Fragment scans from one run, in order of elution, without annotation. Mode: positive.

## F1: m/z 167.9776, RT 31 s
<mzs>167.9746 165.0004 151.1000 150.9900 145.0406 144.9680 143.9963 126.9711 125.9983 125.9854 125.9451 123.9674 108.0459 102.9710 84.9592</mzs>
<intensities>12 7 15 8 10 8 9 7 10 7 6 6 7 7 100</intensities>

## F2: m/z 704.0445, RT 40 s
<mzs>689.7852 645.0064 644.0076 631.8993 625.7956 622.0353 559.7722 540.7145 535.1570 532.7985 412.7841 375.9497 358.9476 352.9367 296.9359 274.0322 232.9270 80.9485</mzs>
<intensities>9 16 100 9 4 6 6 11 4 5 4 4 4 4 5 6 6 4</intensities>

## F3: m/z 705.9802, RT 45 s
<mzs>705.9783 650.3209 648.7345 645.0169 644.0071 622.0269 610.7984 603.0181 559.0799 473.9295 455.9991 390.7891 332.8567 312.8960 174.0352 132.9873 87.0447 84.9565</mzs>
<intensities>28 7 7 24 100 7 9 6 9 6 7 6 7 7 6 6 10 14</intensities>

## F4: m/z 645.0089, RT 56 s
<mzs>645.0168 622.0239 601.0197 583.0223 546.8643 528.7948 500.8972 457.4383 442.7690 427.0288 421.7532 415.2798 327.9107 325.8137 290.8638 254.9234 243.0381 222.9155</mzs>
<intensities>100 42 37 37 39 31 44 37 34 44 34 58 48 31 32 52 61 50</intensities>

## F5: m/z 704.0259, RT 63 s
<mzs>646.0541 645.0066 644.0172 623.7118 606.9638 603.3682 602.0197 595.7865 516.9004 468.9265 455.9763 424.8855 395.8234 364.8965 311.0671 297.2072 270.9237 82.9458</mzs>
<intensities>10 20 100 8 7 8 15 6 14 6 16 10 7 6 9 7 6 9</intensities>

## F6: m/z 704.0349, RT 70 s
<mzs>692.8182 674.2410 656.8021 655.8746 652.2769 645.0079 644.0154 602.0099 575.7126 552.8834 466.7537 450.9177 442.8587 441.0267 378.9604 294.9565 229.0068 83.0271</mzs>
<intensities>8 12 8 7 13 26 100 10 11 9 7 7 8 7 9 8 7 7</intensities>

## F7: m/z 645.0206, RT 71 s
<mzs>645.0186 635.7432 623.0046 589.9616 544.8995 535.5099 520.6702 492.9303 485.2177 484.8870 474.9596 474.9284 460.8846 422.7446 388.9590 338.3405 282.3113 132.0367</mzs>
<intensities>100 14 14 40 16 19 31 26 24 24 19 19 18 21 29 15 20 17</intensities>

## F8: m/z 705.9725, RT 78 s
<mzs>705.9806 687.9214 645.0120 644.0136 642.8645 622.0297 615.7441 602.0106 572.9235 508.8380 501.0871 473.7938 470.1836 460.8626 445.1111 387.9539 184.9621 82.9412</mzs>
<intensities>13 6 21 100 9 7 6 7 9 9 6 6 7 6 11 8 8 8</intensities>

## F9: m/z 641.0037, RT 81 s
<mzs>641.0036 612.5850 586.0035 555.2897 553.2390 548.5584 542.8356 518.0143 498.4961 473.9925 457.8149 441.0033 438.0071 384.6961 358.8652 227.9577 227.9243 212.9075</mzs>
<intensities>91 60 36 34 36 55 40 59 100 43 38 53 52 50 38 48 36 48</intensities>

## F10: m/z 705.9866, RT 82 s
<mzs>705.9899 663.4047 646.0282 645.0154 644.0063 622.0021 621.1461 603.1455 584.7780 525.1111 510.9709 495.6971 455.9362 405.8539 401.8148 294.8858 293.9173 214.0406</mzs>
<intensities>23 7 6 10 100 6 6 7 6 7 6 5 8 6 10 5 9 5</intensities>

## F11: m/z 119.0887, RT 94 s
<mzs>119.0888 91.0520 90.9493</mzs>
<intensities>100 93 71</intensities>

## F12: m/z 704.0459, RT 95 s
<mzs>690.7415 689.6348 645.4551 645.0176 644.0122 643.7186 602.0275 594.8266 594.7857 537.7347 438.9343 423.0278 355.9540 322.9166 311.9774 290.9317 260.0781 167.9377</mzs>
<intensities>3 3 3 15 100 4 4 5 5 6 4 4 3 3 5 6 5 3</intensities>

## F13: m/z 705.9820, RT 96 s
<mzs>664.8845 645.0168 644.0182 638.8342 617.6982 598.2876 558.9201 558.3108 498.6580 445.0169 437.9802 396.9790 344.8890 322.8174 280.8939 205.0571 86.0991 80.9481</mzs>
<intensities>10 34 100 9 8 8 8 11 8 9 8 8 11 7 8 14 11 9</intensities>

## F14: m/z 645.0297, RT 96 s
<mzs>607.8590 521.3704 499.0648 484.3680 479.9784 472.8212 414.8312 398.8329 377.0952 339.2172 315.0054 307.9452 228.9080 176.1511</mzs>
<intensities>32 54 46 56 46 40 50 80 34 100 54 76 36 80</intensities>

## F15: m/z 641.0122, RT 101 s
<mzs>633.0680 602.0159 585.1157 581.8579 580.2570 578.8297 559.8882 556.8415 540.0074 490.8210 428.8453 397.9619 348.9498 335.0674</mzs>
<intensities>41 100 51 62 41 46 67 44 62 69 82 69 67 72</intensities>

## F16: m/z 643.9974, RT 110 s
<mzs>640.9944 637.9932 601.9852 601.8352 584.8637 548.2458 538.8567 517.9622 515.9285 505.1090 463.1805 332.9828 225.9342</mzs>
<intensities>100 22 16 32 21 29 26 37 19 25 20 28 31</intensities>

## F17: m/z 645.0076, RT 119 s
<mzs>645.0060 642.2793 618.7814 591.8453 567.0591 565.8380 552.5163 545.7311 540.7189 536.8572 534.9080 529.8551 480.1214 464.8121 453.9449 424.8755 359.8779 298.8201</mzs>
<intensities>100 26 31 30 30 24 27 35 24 25 22 21 36 33 30 25 65 24</intensities>

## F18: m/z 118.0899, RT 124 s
<mzs>118.0859 117.0706</mzs>
<intensities>100 15</intensities>

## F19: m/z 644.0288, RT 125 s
<mzs>641.8369 641.0179 631.7454 600.7333 598.8925 582.5763 580.8192 546.2330 500.9768 468.9500 447.5291 415.9795 415.2672 385.8914 350.8820 301.9957 248.9132 242.8783</mzs>
<intensities>38 100 40 35 54 37 34 38 43 38 68 34 32 43 29 43 42 29</intensities>

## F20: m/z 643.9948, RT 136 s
<mzs>637.9975 610.9871 602.0446 601.8751 542.9555 538.5250 534.7838 516.2457 492.7367 472.9422 472.8600 457.3976 445.8336 361.9017 310.9376 291.0867 278.9749 244.9375</mzs>
<intensities>43 62 95 86 81 57 48 55 38 62 100 69 43 55 48 57 43 69</intensities>

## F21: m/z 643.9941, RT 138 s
<mzs>642.0063 640.9927 634.1683 602.0413 586.7477 582.0096 554.0191 518.9015 512.8070 507.0822 506.7816 495.8689 482.8656 458.8323 441.0810 436.4435 339.2226 220.9348</mzs>
<intensities>100 64 48 64 36 41 39 36 48 61 75 70 43 45 55 77 57 48</intensities>

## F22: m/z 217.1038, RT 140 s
<mzs>217.1058 180.0157 179.0706 164.9569 164.1170 163.0102 155.9739 146.0592 116.0594</mzs>
<intensities>100 9 8 5 7 9 10 8 8</intensities>

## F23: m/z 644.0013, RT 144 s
<mzs>641.0122 546.9833 540.9072 537.8065 517.1733 477.8806 475.9867 473.9373 472.0188 446.8456 419.2981 402.7531 392.9115 384.8599 364.9157 322.0382 320.0090 138.9667</mzs>
<intensities>72 56 60 63 58 58 65 53 72 67 74 63 56 60 58 74 93 100</intensities>

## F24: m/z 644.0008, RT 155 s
<mzs>644.0070 641.0388 640.9918 636.2312 617.9583 602.0168 581.9902 555.1904 532.8820 527.8954 516.7266 424.8122 404.7841 384.9081 352.8287 345.1028 187.8572 187.0014</mzs>
<intensities>100 11 8 5 8 6 9 6 12 7 5 7 7 7 7 7 5 8</intensities>

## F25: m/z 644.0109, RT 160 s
<mzs>644.0117 640.9890 637.3127 602.0218 601.4503 588.8865 538.8281 538.7686 501.9163 474.9602 458.9605 434.9230 434.5137 415.1053 402.1922 356.8696 276.8471 217.9373</mzs>
<intensities>100 12 10 11 8 8 8 9 10 7 10 6 10 6 6 10 7 7</intensities>

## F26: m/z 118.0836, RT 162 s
<mzs>118.0869 103.0199 78.9835</mzs>
<intensities>100 4 3</intensities>

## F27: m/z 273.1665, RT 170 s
<mzs>273.1666 249.0369 210.8902 148.0800 128.0668</mzs>
<intensities>100 11 7 7 11</intensities>

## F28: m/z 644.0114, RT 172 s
<mzs>644.0092 640.9979 640.6888 626.9679 602.0258 568.9252 554.8203 552.7853 514.0220 512.9188 511.0792 492.8117 441.0742 392.9084 355.0032 320.9881 231.0501 118.0678</mzs>
<intensities>100 9 6 7 8 8 9 7 6 6 9 7 7 6 12 9 12 9</intensities>

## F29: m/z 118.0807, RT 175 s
<mzs>115.0544 105.5205</mzs>
<intensities>100 48</intensities>

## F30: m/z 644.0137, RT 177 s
<mzs>644.0162 642.0056 641.5012 622.8199 602.0186 587.7832 580.9360 567.1713 562.8911 538.0132 535.8152 474.1857 351.8672 316.9576 281.9964 235.1040 226.9320 86.0938</mzs>
<intensities>100 6 8 8 7 6 6 6 8 6 6 7 10 6 6 9 7 11</intensities>

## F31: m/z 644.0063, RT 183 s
<mzs>644.0088 641.4985 641.0010 624.0507 602.0202 601.9433 582.9435 582.0256 562.9365 513.8156 480.9657 422.8033 419.9351 360.2226 334.9619 305.2453 210.9156 124.9490</mzs>
<intensities>100 7 30 7 14 7 7 8 7 8 8 7 9 7 7 8 9 7</intensities>

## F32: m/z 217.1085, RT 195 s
<mzs>215.1129 198.8615 189.1306 174.9801 167.0218 147.9862 116.0013</mzs>
<intensities>86 62 100 67 71 76 67</intensities>

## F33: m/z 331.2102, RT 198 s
<mzs>331.2090 329.1902 329.1252 327.4016 310.2123 296.9380 296.0077 291.1564 290.9998 263.0499 232.9315 229.8702 205.0825 192.8761 168.9796</mzs>
<intensities>100 12 3 1 3 2 3 2 2 2 4 3 2 3 2</intensities>

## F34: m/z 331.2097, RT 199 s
<mzs>331.2097 329.1938 317.2180 314.2401 288.0919 252.9136 233.1302 228.0944 226.9810 224.2225 223.1196 217.0340 208.1178 194.8175 179.9944 174.8457 155.0122 83.0192</mzs>
<intensities>100 25 3 4 4 3 2 3 3 2 3 2 4 3 3 2 3 2</intensities>

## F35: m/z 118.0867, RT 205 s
<mzs>118.0855 117.0695</mzs>
<intensities>100 18</intensities>

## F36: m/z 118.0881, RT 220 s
<mzs>118.0855 115.0537 94.9169</mzs>
<intensities>100 15 7</intensities>

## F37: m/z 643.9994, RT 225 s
<mzs>636.6524 545.1614 528.5234 485.0486 449.8051 440.9366 407.3354 384.8563 347.0359 333.0394 329.1100 301.9963 272.9076 271.1251 202.9861 149.0986 117.0695 116.9228</mzs>
<intensities>65 88 75 70 75 62 65 75 65 68 75 100 92 70 70 72 75 75</intensities>

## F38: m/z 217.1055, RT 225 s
<mzs>217.1022 215.1284 213.0228 207.0322 202.0257 194.9376 193.0264 183.0171 166.0268 131.0891 84.9584</mzs>
<intensities>100 9 10 8 9 10 9 8 10 17 12</intensities>

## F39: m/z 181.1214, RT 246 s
<mzs>181.1236 156.9719 156.9395 140.9536 138.0959 136.1211 135.1149 130.9595 121.1042 109.0646 84.9556</mzs>
<intensities>100 9 8 6 12 11 6 8 7 5 8</intensities>

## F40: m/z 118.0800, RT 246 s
<mzs>115.0528 102.9450</mzs>
<intensities>100 24</intensities>

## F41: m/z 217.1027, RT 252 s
<mzs>217.1044 214.0099 204.1141 202.0707 166.9930 150.9670</mzs>
<intensities>100 5 9 6 9 15</intensities>

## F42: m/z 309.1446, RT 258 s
<mzs>309.1462 291.2280 273.1659 258.9385 211.1633 210.1497 200.9910 200.0271 160.0359 143.1096 139.1084 135.1003</mzs>
<intensities>100 7 5 8 8 19 8 7 11 8 10 5</intensities>

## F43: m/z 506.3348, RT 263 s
<mzs>461.9493 448.0242 440.9080 435.1646 412.8748 411.1696 402.9729 389.2555 374.8135 345.9758 343.9960 310.7965 295.1168 283.0410 268.9407 235.1711 181.9808 149.0103</mzs>
<intensities>85 53 80 53 77 55 68 55 58 60 100 58 63 80 60 73 58 77</intensities>

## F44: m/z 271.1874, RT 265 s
<mzs>271.1869 254.1383 243.0679 237.9330 235.2073 179.0683 135.0783 128.0585 95.0837</mzs>
<intensities>100 5 6 4 3 3 3 3 4</intensities>

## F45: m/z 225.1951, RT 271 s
<mzs>225.1983 207.0548 201.0505 198.9493 165.0514 160.9794 159.9726 156.9934 156.9741 142.9659 121.0638 119.9577 103.1069 100.1109</mzs>
<intensities>100 17 8 9 6 9 7 6 6 6 8 10 9 12</intensities>

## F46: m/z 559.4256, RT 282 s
<mzs>542.4005 542.3297 541.3956 491.9482 409.2262 407.3096 367.2786 283.1302 239.0552 234.1739 233.1749 231.1597 214.0463 183.0368 175.1310 117.0884 92.0891 80.9477</mzs>
<intensities>33 12 100 11 13 11 10 12 10 10 46 14 13 11 82 20 10 9</intensities>

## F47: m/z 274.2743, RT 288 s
<mzs>274.2759 265.9918 256.2629 250.0632 241.1617 235.1328 227.1310 215.0935 160.9795 123.0835 120.0555 106.0846</mzs>
<intensities>100 6 5 7 9 5 6 6 6 6 7 4</intensities>

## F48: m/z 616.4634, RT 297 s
<mzs>616.4667 600.4423 540.0060 477.9906 476.0105 413.9676 393.9701 290.9318 269.9374 268.9212 254.9165 247.9321 246.9260 245.9441 243.9402 233.1725 225.9324 117.0950</mzs>
<intensities>100 37 28 28 23 18 23 29 27 16 18 52 20 17 27 26 21 19</intensities>

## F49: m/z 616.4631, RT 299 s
<mzs>616.4675 599.4434 477.9897 475.9966 415.9763 393.9682 331.9523 288.9341 285.9496 274.9353 247.9287 246.9223 245.9358 243.9423 228.9123 212.9143 175.1311 117.0898</mzs>
<intensities>100 27 16 19 17 20 22 25 23 15 22 18 38 15 23 19 42 41</intensities>

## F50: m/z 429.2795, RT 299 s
<mzs>429.2838 395.2726 387.3222 361.2039 361.0789 312.9008 311.1992 304.8158 266.8427 252.9610 228.9756 217.0520 179.0259 168.8679 150.9737 143.1178 134.9912</mzs>
<intensities>100 7 11 8 7 7 9 9 11 12 9 11 7 10 6 12 10</intensities>

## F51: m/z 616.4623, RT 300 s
<mzs>616.4689 600.4451 599.4400 540.0056 457.9868 291.9367 288.9294 287.9461 269.9359 267.9403 250.9156 248.9176 246.9170 245.9343 243.9419 227.9252 175.1329 117.0907</mzs>
<intensities>100 21 47 37 21 23 16 20 22 20 26 27 15 19 28 29 22 63</intensities>

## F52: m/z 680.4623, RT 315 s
<mzs>680.4656 678.0537 662.4189 654.0181 635.0308 619.0437 613.9568 602.0150 592.7642 586.9937 578.9110 530.7824 474.1697 415.9764 359.0134 331.2078 284.0000 271.0375</mzs>
<intensities>100 12 11 11 9 21 14 14 10 9 9 10 14 10 10 8 13 11</intensities>

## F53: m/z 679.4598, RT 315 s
<mzs>679.4613 676.5601 676.5082 660.9710 632.0701 587.9985 557.0010 520.6384 515.3076 504.2594 430.0596 405.8938 356.8983 351.0375 329.9168 233.1731 213.0915 200.1058</mzs>
<intensities>100 3 4 3 3 2 3 3 3 3 2 2 2 3 2 3 3 3</intensities>

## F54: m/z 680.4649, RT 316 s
<mzs>680.4660 677.4809 676.3720 650.5410 623.3440 620.1027 619.8895 619.0135 611.9530 611.7721 487.1069 427.8632 424.9658 366.8803 311.3729 291.9792 233.1780 174.9011</mzs>
<intensities>100 3 3 4 4 4 5 4 4 4 4 4 6 4 3 4 3 4</intensities>

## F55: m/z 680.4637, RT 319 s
<mzs>680.4707 672.7668 668.6968 632.0729 630.9401 482.0761 413.0570 405.3128 403.0333 400.8068 364.2495 336.1059 309.1235 263.0133 246.9380 228.9907 151.0714 117.0948</mzs>
<intensities>100 5 5 5 4 4 4 6 4 5 4 4 4 4 6 4 4 5</intensities>

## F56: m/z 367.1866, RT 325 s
<mzs>367.1839 365.2575 365.1993 365.1193 332.1154 319.0273 313.0627 304.1067 301.1084 298.8510 244.1507 173.0807 161.0037</mzs>
<intensities>100 5 14 9 4 4 5 8 5 7 7 5 8</intensities>

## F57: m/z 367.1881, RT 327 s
<mzs>367.1931 365.2878 365.2323 359.2491 349.2682 300.1080 264.8971 240.1619 228.0939 153.0940 131.0858</mzs>
<intensities>100 6 7 8 9 11 9 7 9 13 8</intensities>

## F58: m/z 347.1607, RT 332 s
<mzs>347.1622 342.2325 317.3209 317.1348 296.1250 283.2632 267.1530 265.1294 263.0674 235.1406 224.8321 222.9430 220.8894 200.8526 172.8819 168.1010 149.0699 131.0831</mzs>
<intensities>100 15 8 7 7 10 14 7 8 10 6 10 7 7 7 12 9 14</intensities>

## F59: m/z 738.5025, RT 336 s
<mzs>738.5118 735.2576 719.4145 675.2320 675.0095 668.1178 604.4043 592.6951 578.7545 357.1734 349.0236 331.2171 267.1534 260.0216 190.0385 166.9798 141.0112 107.0860</mzs>
<intensities>100 9 6 7 8 8 6 6 9 5 6 7 6 10 7 11 8 6</intensities>

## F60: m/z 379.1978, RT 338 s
<mzs>377.2444 377.1743 373.9418 357.1158 353.9984 349.9544 339.0016 333.0547 330.9841 322.1447 265.1335 249.0184 207.9757 204.1121 198.0594 185.0945 133.0813 77.0083</mzs>
<intensities>63 31 37 34 37 31 44 44 39 47 37 31 32 37 34 40 100 56</intensities>

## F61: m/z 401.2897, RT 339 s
<mzs>401.2894 399.2563 399.1777 377.1582 353.1107 343.2154 331.0997 311.1902 292.2775 248.2107 227.0623 204.1019 151.0767 115.9625</mzs>
<intensities>100 5 9 6 6 5 8 11 13 7 10 12 8 7</intensities>

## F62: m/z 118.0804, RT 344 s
<mzs>85.9442 80.9326</mzs>
<intensities>100 77</intensities>

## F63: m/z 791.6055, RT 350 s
<mzs>791.6147 764.9959 760.0022 748.0762 730.9988 651.6957 634.7241 568.7714 512.1728 329.8599 311.9852 252.9258 183.0259 101.0980 99.0808</mzs>
<intensities>100 19 18 19 24 33 18 19 27 31 29 22 27 33 37</intensities>

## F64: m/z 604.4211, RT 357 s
<mzs>604.4140 602.3096 601.4955 601.4363 601.1427 585.2521 561.3728 527.4203 501.7391 480.9916 431.9342 410.0047 341.0097 333.0179 329.2019 170.9762 169.1264 123.0499</mzs>
<intensities>100 17 35 17 18 17 18 22 18 18 37 25 30 28 38 25 29 34</intensities>

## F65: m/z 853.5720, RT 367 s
<mzs>853.5843 851.3024 849.6311 836.0394 808.9750 807.9858 795.4611 727.1084 636.4279 582.3868 509.8049 421.2304 304.9462 249.1127 198.1223 183.1116 153.0896 100.0462</mzs>
<intensities>100 8 9 9 8 15 8 9 7 7 6 7 10 7 7 7 8 9</intensities>

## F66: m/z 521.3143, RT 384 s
<mzs>521.3097 519.3705 519.2560 519.1436 506.3602 481.2733 436.9491 434.4124 342.2685 308.1112 243.2876 240.7407 217.9231 213.1003 184.0741 156.0456 124.9971 86.0601</mzs>
<intensities>100 10 9 7 16 11 8 7 6 15 7 6 10 6 7 10 17 10</intensities>

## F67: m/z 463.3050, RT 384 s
<mzs>463.3033 461.2815 445.1920 375.9999 371.2517 369.8840 314.9888 283.1501 205.1900 136.0866</mzs>
<intensities>100 8 5 4 6 6 6 6 8 6</intensities>

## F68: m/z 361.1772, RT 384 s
<mzs>361.1776 359.2056 341.0151 332.1254 315.1595 301.1638 235.1223 229.8997 193.1041 178.8972</mzs>
<intensities>100 5 7 6 5 5 6 6 6 6</intensities>

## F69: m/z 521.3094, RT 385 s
<mzs>521.3095 519.3013 519.2578 519.1622 497.0659 477.4866 463.3125 458.9593 392.1668 392.0437 344.8645 331.0840 301.1270 199.0915 188.0386 184.0740 141.0168 126.0591</mzs>
<intensities>100 4 14 5 4 5 5 4 4 4 5 5 4 6 4 10 4 4</intensities>

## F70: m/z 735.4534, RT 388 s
<mzs>735.4467 733.1119 732.5402 732.5038 712.8550 703.0641 689.4449 652.1904 620.3753 586.3522 569.0009 376.2571 334.9706 207.1083 164.9109 129.9770 88.0480 87.0407</mzs>
<intensities>100 8 17 13 12 9 14 9 9 9 9 9 8 9 12 10 11 15</intensities>

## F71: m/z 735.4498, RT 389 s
<mzs>735.4483 733.5015 732.5002 731.4761 711.9995 690.4490 670.9530 617.2670 427.0782 424.2049 377.2001 375.2009 319.9889 203.1286 153.0629 117.0863 80.9514 75.0572</mzs>
<intensities>100 7 19 8 7 7 7 6 7 10 10 7 10 7 8 9 9 7</intensities>

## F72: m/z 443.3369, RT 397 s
<mzs>443.3363 441.3131 439.8470 424.2532 413.2344 401.1998 89.0628</mzs>
<intensities>100 9 6 5 4 4 5</intensities>

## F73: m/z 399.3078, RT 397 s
<mzs>399.3108 397.4268 397.3251 379.3322 367.9973 366.9972 356.9950 345.1320 337.2207 335.9862 296.2886 270.2493 252.0918 213.0724 203.1789 198.9760 171.0598 154.9480</mzs>
<intensities>100 4 5 4 4 5 6 6 8 6 4 4 5 5 5 5 6 4</intensities>

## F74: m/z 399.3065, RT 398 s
<mzs>399.3089 397.3184 396.1851 379.2819 376.9924 376.9085 322.3181 319.8286 299.1613 296.2813 264.2595 205.1586 204.1013 172.9915 163.1503 131.9690 101.9750 83.0841</mzs>
<intensities>100 4 4 5 4 3 5 3 3 4 3 5 4 3 4 4 3 3</intensities>

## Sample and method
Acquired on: maXis
Study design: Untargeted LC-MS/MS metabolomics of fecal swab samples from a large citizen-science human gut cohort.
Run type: blank
Dataset: AmericanGut3K dataset
